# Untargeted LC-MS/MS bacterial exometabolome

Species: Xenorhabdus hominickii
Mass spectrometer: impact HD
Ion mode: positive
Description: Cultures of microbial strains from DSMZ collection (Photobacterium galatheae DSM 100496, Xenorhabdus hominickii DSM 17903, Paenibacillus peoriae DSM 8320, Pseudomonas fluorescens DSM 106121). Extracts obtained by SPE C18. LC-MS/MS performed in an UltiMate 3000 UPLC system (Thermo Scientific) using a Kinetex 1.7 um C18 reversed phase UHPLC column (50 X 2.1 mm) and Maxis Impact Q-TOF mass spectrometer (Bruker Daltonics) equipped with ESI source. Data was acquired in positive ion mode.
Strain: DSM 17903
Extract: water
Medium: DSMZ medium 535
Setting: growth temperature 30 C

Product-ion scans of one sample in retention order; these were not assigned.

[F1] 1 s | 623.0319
m/e height
289.9254 5
331.9390 9
351.9474 6
353.9418 4
393.9600 17
413.9684 11
415.9626 13
455.9796 17
457.9773 5
475.9879 18
477.9840 30
478.9804 4
540.0024 86
541.0070 9
558.0139 30
623.0323 100

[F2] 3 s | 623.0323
m/e height
289.9255 5
331.9394 9
351.9474 7
353.9442 4
393.9588 16
413.9675 11
415.9625 10
455.9808 15
457.9747 5
475.9872 16
477.9835 34
478.9832 4
540.0024 84
541.0058 8
558.0146 27
559.0184 4
623.0319 100

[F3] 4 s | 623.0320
m/e height
289.9252 5
291.9214 4
331.9387 9
351.9455 6
353.9418 4
393.9597 16
413.9680 11
415.9639 12
455.9808 16
457.9763 5
475.9881 17
477.9835 34
478.9795 4
540.0030 89
541.0059 9
558.0139 29
559.0175 4
623.0317 100

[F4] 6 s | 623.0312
m/e height
289.9259 5
331.9393 8
351.9472 7
353.9405 5
393.9600 16
413.9673 11
415.9637 13
455.9789 15
457.9750 5
475.9867 19
477.9837 37
478.9800 4
540.0027 89
541.0056 9
558.0143 30
559.0186 4
623.0316 100

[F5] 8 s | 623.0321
m/e height
289.9248 4
331.9393 8
351.9471 6
353.9417 4
393.9607 16
413.9663 10
415.9642 11
455.9795 15
457.9775 5
475.9871 19
477.9830 31
478.9806 4
540.0024 86
541.0061 10
558.0144 32
623.0323 100

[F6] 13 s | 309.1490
m/e height
82.0166 9
84.0321 64
86.0486 7
110.0157 6
111.0018 5
128.0317 32
130.0474 36
147.0781 6
164.0735 8
164.8969 100
168.0696 7
180.0720 7
191.0485 34
194.0886 5
212.1033 12
225.0981 24
228.0984 7
230.1136 5
246.1129 6
256.0948 7
273.1249 15
274.1102 8

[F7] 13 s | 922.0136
m/e height
112.8532 87
114.8509 49
147.0771 16
169.0609 13
175.0875 100
176.0891 10
185.0391 21
191.0465 11
203.0273 15
206.9878 7
207.0226 34
213.0486 12
215.9891 11
218.9993 16
219.0556 8
235.0344 15
331.1346 8
365.0938 28
381.0697 24
463.8047 7
527.1523 9
689.2074 14

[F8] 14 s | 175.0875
m/e height
67.9957 4
70.0130 100
71.0161 4
72.0280 4
83.9958 4
116.0290 13
130.0584 33
158.0566 4
175.0896 6

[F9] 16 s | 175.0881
m/e height
70.0132 100
71.0176 6
72.0297 3
98.0152 4
112.0452 5
116.0292 20
130.0590 25
158.0595 4
175.0890 5

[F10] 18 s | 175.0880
m/e height
70.0131 100
70.9977 4
71.0165 6
72.0284 4
98.0143 4
112.0457 4
116.0300 15
130.0596 33
158.0597 6
175.0875 4

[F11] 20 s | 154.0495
m/e height
80.9965 15
82.0046 27
83.0120 58
92.9983 28
95.0145 6
109.0080 5
109.9923 13
110.0291 100
134.9933 33
139.0509 4
152.0229 11

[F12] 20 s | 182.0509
m/e height
91.0077 100
92.0101 6
95.0031 40
103.0096 3
105.0005 4
107.0056 16
109.0225 5
118.0240 6
119.0086 57
120.0135 4
123.0042 44
124.0082 5
136.0386 67
137.0425 4
147.0092 7

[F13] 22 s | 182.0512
m/e height
91.0075 100
92.0111 6
95.0032 36
107.0061 21
117.0151 4
118.0246 8
119.0084 73
120.0109 4
123.0038 45
124.0081 6
136.0379 69
137.0425 5
147.0085 10

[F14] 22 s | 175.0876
m/e height
70.0128 100
70.9975 4
71.0170 5
72.0298 6
98.0163 5
104.0044 4
116.0285 16
130.0259 10
130.0590 22
131.0620 5
132.0068 5
158.0587 6

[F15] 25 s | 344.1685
m/e height
70.0130 19
72.0292 27
83.9956 12
86.0488 19
102.0107 32
116.0293 100
129.0638 13
130.0120 18
147.0412 22
181.0673 13
183.0824 10
195.0479 22
199.0817 9
201.0959 57
209.0671 8
215.1132 8
217.0560 9
227.0785 59
228.0827 7
229.0944 17
230.0916 8
244.1077 28

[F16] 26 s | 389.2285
m/e height
83.9958 22
84.0322 76
86.0484 56
101.0624 6
102.0106 27
116.0297 15
129.0633 100
130.0115 30
130.0662 8
148.0257 25
152.1075 10
197.1369 41
214.1643 13
215.1140 52
224.1520 7
240.1130 7
241.0585 26
242.1646 10
243.1122 8
259.0724 28
261.1240 9
389.2292 22

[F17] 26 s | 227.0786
m/e height
70.0123 35
83.0119 5
83.9961 100
84.0335 7
84.9995 5
85.0383 3
86.0485 5
110.0284 36
111.0322 5
116.0292 54
125.0311 15
143.0836 4
154.0398 5
156.0434 15
157.0458 4
181.0656 30
182.0699 4
209.0646 4
209.1005 4
227.0764 4

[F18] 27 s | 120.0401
m/e height
76.9882 13
77.9939 4
80.9856 4
91.0073 49
92.0100 3
93.0249 3
95.0029 14
102.0012 9
103.0103 100
104.0135 13
105.0007 23
118.0254 10
120.0404 19

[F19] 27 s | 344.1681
m/e height
70.0129 21
72.0292 31
83.9960 15
102.0107 29
116.0291 100
117.0327 5
120.0401 36
129.0636 7
130.0111 7
147.0410 7
166.0545 21
181.0676 11
183.0830 7
199.0804 7
201.0962 56
202.0988 5
209.0652 9
227.0786 59
228.0828 6
229.0948 13
230.0909 7
244.1064 11

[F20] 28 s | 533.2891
m/e height
84.0322 13
116.0297 12
129.0636 100
130.0658 8
166.0546 5
201.0956 6
205.0909 6
215.1136 11
222.0197 12
226.0949 17
229.0948 9
240.0315 23
244.1054 16
313.1353 10
331.1464 17
369.1013 26
370.1026 5
387.1107 12
426.2260 5
444.2389 25
445.2397 6
533.2895 14

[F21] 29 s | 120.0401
m/e height
64.9828 4
76.9884 13
80.9846 5
91.0073 46
92.0102 5
93.0131 3
95.0031 13
102.0023 8
103.0101 100
104.0126 9
105.0005 25
118.0245 9
120.0406 15

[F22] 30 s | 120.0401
m/e height
76.9883 12
91.0073 52
92.0106 4
93.0109 3
95.0028 5
102.0015 8
103.0098 100
104.0149 14
105.0010 23
118.0244 8
120.0394 10

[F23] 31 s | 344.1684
m/e height
70.0128 28
72.0289 23
83.9963 15
86.0483 10
102.0109 28
116.0293 100
120.0404 54
129.0635 9
130.0114 7
147.0406 6
166.0539 39
181.0673 15
183.0829 16
196.0335 6
199.0800 20
201.0960 49
209.0667 10
227.0787 56
228.0799 6
229.0943 25
230.0904 14
244.1073 10

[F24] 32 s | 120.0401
m/e height
76.9881 19
91.0077 48
92.0085 3
93.0219 6
95.0036 11
102.0022 17
103.0097 100
104.0143 15
105.0003 31
118.0243 16
120.0403 19

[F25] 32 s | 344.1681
m/e height
70.0127 30
72.0292 30
83.9961 13
86.0481 9
102.0107 25
116.0293 100
117.0338 5
120.0401 35
129.0635 10
166.0539 19
181.0677 16
183.0825 16
196.0328 7
199.0798 15
201.0964 50
209.0659 7
213.0605 5
215.1128 6
227.0786 62
228.0809 6
229.0941 22
230.0907 13

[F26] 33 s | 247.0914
m/e height
60.9561 8
70.0133 26
83.9957 17
86.0484 20
104.0095 28
109.9811 7
113.0647 4
116.0293 100
117.0329 6
120.0409 22
121.0433 22
125.0317 23
132.0634 4
141.0662 7
155.0839 6
159.0253 5
166.0543 8
171.0437 5
181.0678 26
182.0522 8
199.0803 15
201.0978 4

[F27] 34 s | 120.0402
m/e height
76.9898 12
80.9847 6
91.0073 43
92.0099 7
95.0023 15
102.0014 8
103.0102 100
104.0144 12
105.0011 15
106.0036 4
118.0239 6
120.0394 11

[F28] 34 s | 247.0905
m/e height
60.9562 7
70.0129 28
73.9728 5
83.9961 9
86.0487 20
104.0092 29
109.9812 4
113.0644 4
116.0294 100
117.0328 6
120.0405 13
121.0438 12
125.0309 19
132.0646 4
141.0655 7
155.0840 5
166.0540 5
171.0449 7
181.0677 18
182.0509 7
183.0819 5
199.0798 16

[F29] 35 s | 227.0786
m/e height
70.0131 53
71.0157 4
83.9961 70
84.0323 6
86.0484 15
98.0150 3
110.0279 12
116.0294 47
117.0317 4
120.0402 10
125.0316 42
126.0344 3
153.0673 10
181.0673 100
182.0687 7
209.0663 14
227.0770 3

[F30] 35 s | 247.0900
m/e height
60.9562 8
70.0130 21
83.9961 12
86.0489 19
104.0096 25
116.0293 100
117.0321 4
120.0408 7
121.0436 6
125.0314 15
132.0629 4
141.0657 4
155.0837 4
171.0458 8
181.0665 8
182.0515 7
199.0807 14

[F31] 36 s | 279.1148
m/e height
70.0128 6
91.0074 19
116.0293 28
119.0082 19
136.0383 100
137.0415 8

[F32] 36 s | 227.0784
m/e height
70.0129 69
83.9960 78
85.0002 5
86.0491 9
110.0292 9
116.0289 47
120.0401 4
125.0310 41
153.0667 13
181.0669 100
182.0697 7
209.0656 14

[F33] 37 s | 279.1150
m/e height
70.0129 6
91.0075 19
116.0293 27
119.0083 20
136.0382 100
137.0418 7

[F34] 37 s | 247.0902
m/e height
60.9562 8
70.0128 25
83.9956 8
86.0481 16
104.0090 25
116.0293 100
117.0322 4
125.0309 12
171.0448 5
181.0675 4
182.0509 6
183.0832 4
199.0807 12
201.0959 4

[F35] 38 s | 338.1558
m/e height
70.0128 11
83.9959 44
84.0321 6
86.0484 12
102.0108 35
112.0445 22
130.0113 47
140.0451 5
148.0251 35
157.0745 21
199.0799 17
227.0796 15
241.0589 21
241.1069 47
242.1101 6
258.1350 63
259.0728 7
259.1378 8
269.1056 19
285.1481 6
286.1326 100
287.1363 12

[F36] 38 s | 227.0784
m/e height
69.0168 4
70.0131 59
83.9958 47
86.0481 21
110.0300 7
116.0294 41
125.0314 31
153.0685 13
181.0667 100
182.0701 5
209.0663 15

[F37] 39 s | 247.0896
m/e height
60.9562 9
70.0128 23
83.9963 8
86.0488 9
104.0091 26
110.0293 3
116.0292 100
117.0318 4
125.0314 14
171.0452 7
182.0520 7
199.0803 13

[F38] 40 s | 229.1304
m/e height
69.0171 8
70.0132 68
72.0283 4
83.9965 31
84.0325 6
84.9975 3
86.0484 81
87.0515 4
98.0139 4
110.0289 16
116.0294 100
117.0322 3
125.0316 26
126.0384 4
138.0564 7
153.0679 8
181.0667 60
182.0698 9
183.0795 4
209.0656 4
229.1295 4

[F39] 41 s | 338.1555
m/e height
70.0129 8
83.9958 41
86.0481 11
102.0102 32
112.0446 15
115.0447 4
130.0112 45
140.0447 6
148.0249 37
157.0739 16
181.0674 5
199.0798 13
227.0784 13
241.0598 19
241.1069 43
258.1350 53
259.0718 8
259.1378 6
269.1041 19
285.1472 7
286.1327 100
287.1353 14

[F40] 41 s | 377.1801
m/e height
70.0128 5
83.9959 7
86.0485 5
102.0108 5
116.0291 9
150.0563 11
180.0714 6
181.0305 6
181.0679 11
198.0847 17
199.0889 5
201.0961 5
209.0658 5
215.1134 7
216.0976 100
217.1010 11
234.1103 5
242.0801 5
247.0905 7
293.1323 25
341.1578 25
359.1693 7

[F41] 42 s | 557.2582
m/e height
116.0294 54
117.0325 3
136.0383 63
137.0417 5
262.0867 7
279.1152 100
280.1183 18

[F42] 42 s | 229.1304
m/e height
69.0179 6
70.0128 55
83.9958 22
84.0331 5
86.0482 72
87.0499 3
110.0293 6
116.0293 100
117.0322 4
125.0326 17
153.0671 4
181.0673 45
182.0679 7
209.0661 5

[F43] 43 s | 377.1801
m/e height
70.0131 6
83.9958 8
86.0486 8
102.0108 7
116.0296 9
132.0635 5
150.0564 11
180.0718 5
181.0305 6
181.0675 13
198.0850 17
199.0438 5
201.0961 5
215.1135 6
216.0978 100
217.1010 11
234.1106 5
242.0798 5
247.0910 6
293.1324 25
341.1573 24
359.1686 6

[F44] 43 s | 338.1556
m/e height
70.0123 5
83.9960 39
86.0486 12
102.0106 32
112.0447 19
130.0112 42
140.0429 5
148.0250 38
157.0743 18
181.0677 5
199.0806 16
227.0792 13
241.0601 17
241.1065 47
242.1096 6
258.1352 54
259.0722 7
259.1381 6
269.1049 15
285.1480 6
286.1331 100
287.1353 13

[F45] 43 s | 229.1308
m/e height
69.0180 8
70.0128 53
72.0291 9
83.9962 22
84.0327 4
86.0480 87
110.0295 4
116.0293 100
118.0472 3
125.0303 10
153.0676 4
181.0669 34
183.0808 5

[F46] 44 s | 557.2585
m/e height
116.0293 56
117.0331 4
136.0382 63
137.0418 7
146.0276 7
213.0973 3
245.0553 4
262.0876 6
279.1150 100
280.1196 17

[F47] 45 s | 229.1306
m/e height
69.0170 5
70.0130 41
72.0289 6
83.9958 22
86.0485 75
116.0292 100
117.0323 6
125.0302 6
181.0682 10
183.0856 3

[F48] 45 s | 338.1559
m/e height
70.0128 6
83.9959 43
86.0486 12
102.0105 30
112.0449 20
130.0113 46
140.0450 7
148.0252 36
157.0747 16
181.0669 5
199.0797 14
227.0790 10
241.0602 16
241.1069 41
242.1105 6
258.1353 53
259.0726 6
259.1376 7
269.1059 15
285.1477 5
286.1329 100
287.1359 13

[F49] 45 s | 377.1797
m/e height
70.0132 7
83.9962 11
86.0480 8
102.0110 11
116.0297 8
132.0635 6
150.0566 13
180.0724 6
181.0307 10
181.0677 15
198.0851 18
199.0440 6
201.0964 7
215.1144 5
216.0980 100
217.1010 11
234.1113 5
247.0918 8
293.1320 28
294.1337 5
341.1584 25
359.1701 7

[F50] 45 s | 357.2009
m/e height
70.0132 19
83.9960 9
84.0320 5
86.0485 23
116.0292 18
129.0633 13
130.0114 26
131.0797 6
136.0383 7
141.0658 7
147.0410 63
148.0439 5
166.0554 4
183.1191 8
208.0708 5
209.0671 3
211.0809 6
226.0945 10
227.0788 21
244.1074 100
245.1095 11
357.1995 6

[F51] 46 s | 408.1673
m/e height
70.0128 14
98.0149 3
118.0457 4
119.0089 4
126.0157 17
136.0382 47
137.0421 5
144.0297 7
147.0078 4
148.0249 4
183.0835 12
225.0995 11
227.0795 4
229.0953 9
233.1041 6
245.0914 100
246.0938 12
248.0731 7
253.0971 3
271.1100 4
325.1196 3
373.1328 3

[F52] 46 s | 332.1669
m/e height
72.0297 8
83.9962 28
86.0484 100
87.0520 6
90.0073 14
102.0110 27
104.9900 16
120.0255 7
129.0631 8
138.0541 4
149.0247 75
150.0280 6
155.0473 22
157.0262 4
183.0452 6
183.0839 18
185.1376 7
201.0603 83
202.0616 5
215.1143 24
219.0721 6
243.1106 6

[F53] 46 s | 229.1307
m/e height
69.0173 5
70.0129 32
72.0288 7
83.9961 16
84.9920 4
86.0485 76
113.0660 10
116.0296 100
117.0316 4
141.0660 18
183.0848 3

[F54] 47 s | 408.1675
m/e height
70.0131 16
119.0080 4
126.0156 11
136.0381 46
137.0424 4
146.0248 4
147.0084 3
148.0246 4
183.0833 9
188.0417 20
205.0694 4
225.0989 8
229.0946 6
233.1058 5
245.0915 100
246.0941 12
248.0722 5

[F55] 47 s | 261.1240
m/e height
69.0170 4
70.0136 5
83.0118 7
83.9961 84
86.0486 60
92.9988 7
98.9303 8
102.0101 9
110.0287 100
111.0317 7
116.9440 5
130.0116 25
132.0639 12
134.9579 4
143.0821 8
156.0423 3
166.0320 4
170.0858 10
198.0845 20
209.0777 5
227.0900 16
244.0988 6

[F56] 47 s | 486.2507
m/e height
70.0132 8
86.0487 18
116.0297 21
129.0639 5
131.0796 27
132.0642 3
136.0383 29
137.0412 3
148.0251 6
188.0415 3
208.0717 10
209.0677 4
214.1289 3
225.0987 6
242.1273 8
245.0916 100
246.0951 13
261.1234 7
279.1153 34
280.1194 8
355.1496 3

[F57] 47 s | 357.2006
m/e height
70.0131 16
83.9964 10
84.0326 4
86.0485 43
101.0258 7
116.0294 21
129.0627 7
130.0113 24
131.0794 21
136.0387 5
141.0670 7
147.0411 72
166.0530 6
167.0496 4
183.1198 8
208.0703 10
209.0673 5
226.0941 23
227.0788 29
242.1284 5
244.1069 100
245.1080 8

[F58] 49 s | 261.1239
m/e height
83.0118 9
83.9961 86
84.9996 5
86.0485 63
87.0521 4
92.9991 6
98.9305 7
102.0106 8
110.0288 100
111.0320 5
116.9450 4
130.0108 20
132.0635 9
142.0122 3
143.0824 7
156.0418 3
170.0862 11
181.0773 4
198.0845 17
209.0774 4
227.0890 13
244.0966 6

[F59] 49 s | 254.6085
m/e height
70.0124 10
83.0117 7
83.9970 24
84.0323 45
102.0106 6
104.0084 8
110.0289 100
111.0312 10
116.0299 8
120.0403 44
129.0642 50
130.0102 7
130.0672 7
132.9208 14
148.0752 16
150.9352 18
156.0444 13
166.0570 7
209.0688 6
210.0943 7
227.0906 25
240.1109 13

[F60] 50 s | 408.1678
m/e height
70.0130 8
126.0160 6
136.0385 25
144.0436 4
146.0244 24
159.0584 5
183.0830 4
188.0415 100
189.0452 11
205.0706 21
225.0993 5
229.0948 4
245.0913 55
246.0945 6
248.0738 4

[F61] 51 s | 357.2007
m/e height
70.0126 22
83.9960 22
86.0484 81
101.0258 11
102.0106 6
116.0295 41
129.0262 6
129.0642 8
130.0116 29
131.0799 42
147.0412 67
152.0736 7
166.0540 14
167.0503 7
183.1197 8
208.0705 19
225.0998 10
226.0941 42
227.0793 45
242.1282 14
244.1071 100
245.0921 26

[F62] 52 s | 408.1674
m/e height
70.0128 15
118.0449 4
119.0083 4
126.0158 14
136.0383 52
137.0417 4
144.0302 5
146.0247 13
147.0082 4
148.0247 5
183.0833 8
188.0417 56
189.0453 5
205.0709 12
225.0992 11
229.0947 9
233.1045 5
245.0913 100
246.0942 11
248.0733 7
261.1035 4
325.1200 3

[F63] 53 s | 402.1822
m/e height
70.0130 43
83.9953 35
84.0323 76
102.0109 18
110.0289 21
116.0298 42
129.0638 53
130.0111 50
148.0249 100
152.0459 19
157.0636 15
185.0634 17
217.0573 26
230.1249 16
235.0699 52
240.1111 30
245.0560 31
258.1241 29
332.1326 30
355.1493 25
356.1340 25
373.1617 75
